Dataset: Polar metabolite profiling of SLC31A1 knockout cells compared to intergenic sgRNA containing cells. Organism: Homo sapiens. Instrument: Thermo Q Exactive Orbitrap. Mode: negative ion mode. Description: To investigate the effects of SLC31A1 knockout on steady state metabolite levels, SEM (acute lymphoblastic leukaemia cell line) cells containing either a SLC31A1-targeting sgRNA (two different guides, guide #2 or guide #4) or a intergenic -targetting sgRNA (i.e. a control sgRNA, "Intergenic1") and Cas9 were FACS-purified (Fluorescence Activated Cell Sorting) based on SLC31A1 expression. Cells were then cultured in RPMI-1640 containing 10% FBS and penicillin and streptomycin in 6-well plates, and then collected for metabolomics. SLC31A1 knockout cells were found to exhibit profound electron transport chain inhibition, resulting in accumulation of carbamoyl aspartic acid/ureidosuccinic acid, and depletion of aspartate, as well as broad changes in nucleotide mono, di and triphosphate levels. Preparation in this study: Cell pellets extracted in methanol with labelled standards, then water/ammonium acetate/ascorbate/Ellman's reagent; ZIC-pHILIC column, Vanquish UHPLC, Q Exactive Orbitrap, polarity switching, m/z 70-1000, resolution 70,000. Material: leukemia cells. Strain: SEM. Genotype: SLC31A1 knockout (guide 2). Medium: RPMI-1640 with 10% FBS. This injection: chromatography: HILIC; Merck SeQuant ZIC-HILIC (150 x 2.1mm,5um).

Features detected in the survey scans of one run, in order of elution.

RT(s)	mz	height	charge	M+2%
122	575.949	5.9e5	1	15
122	323.035	2.2e5	-	-
122	747.040	2.1e5	-	-
122	318.968	2.1e5	-	-
122	141.092	1.8e5	-	-
122	471.069	1.7e5	-	-
122	362.958	1.6e5	-	-
122	177.092	1.1e5	-	-
122	446.897	1.1e5	-	-
122	117.034	1.0e5	-	-
122	539.025	9.3e4	-	-
123	344.027	4.8e5	-	-
123	329.176	3.8e5	1	-
123	282.021	2.6e5	-	-
123	768.035	2.0e5	-	-
123	184.035	1.4e5	-	-
123	472.978	1.3e5	-	-
124	182.038	4.5e5	-	-
124	682.016	2.3e5	-	-
124	361.166	2.1e5	-	-
124	185.987	1.2e5	-	-
125	214.018	3.9e5	-	-
125	154.006	3.7e5	-	-
125	225.008	2.4e5	-	-
125	465.018	1.7e5	-	-
125	229.959	1.5e5	-	-
125	181.123	1.3e5	-	-
125	263.023	1.2e5	-	-
125	559.972	1.1e5	-	-
125	337.021	1.0e5	-	-
126	197.996	1.1e6	1	31
126	448.307	2.6e5	-	-
126	463.064	1.7e5	-	-
126	177.056	1.6e5	-	-
126	275.165	1.4e5	-	-
126	817.988	1.1e5	-	-
127	393.981	1.0e6	1	-
127	250.054	6.1e5	1	-
127	596.962	3.4e5	1	-
127	194.906	2.9e5	-	-
